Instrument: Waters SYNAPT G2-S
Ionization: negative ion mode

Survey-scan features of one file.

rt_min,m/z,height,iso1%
7.24,298.615,2.7e2,-
7.24,271.060,2.7e2,-
7.24,331.154,2.6e2,-
7.24,207.103,2.1e2,-
7.26,273.076,1.5e3,-
7.26,227.129,1.2e3,-
7.26,154.947,9.5e2,-
7.26,282.252,4.3e2,-
7.26,371.125,2.6e2,-
7.26,162.968,2.4e2,-
7.26,842.669,2.2e2,-
7.27,295.117,5.5e2,-
7.27,195.101,4.2e2,-
7.27,316.633,3.2e2,-
7.27,724.873,2.7e2,-
7.29,329.066,1.2e3,-
7.29,653.590,3.4e2,-
7.29,453.225,2.9e2,-
7.29,453.282,2.7e2,-
7.29,534.874,2.5e2,-
7.29,345.170,2.4e2,-
7.29,160.922,2.3e2,-
7.31,466.856,3.1e2,-
7.31,298.618,2.7e2,-
7.31,256.233,2.5e2,-
7.31,162.893,2.4e2,-
7.31,595.240,2.3e2,-
7.32,393.191,7.5e2,-
7.32,299.054,3.6e2,-
7.32,309.136,2.8e2,-
7.35,547.288,3.7e2,-
7.35,461.178,3.4e2,-
7.35,445.152,2.7e2,-
7.37,351.180,4.7e2,-
7.37,185.118,4.5e2,-
7.37,863.552,3.2e2,-
7.37,378.199,3.0e2,-
7.37,239.903,2.4e2,-
7.39,311.104,3.5e2,-
7.39,289.884,2.7e2,-
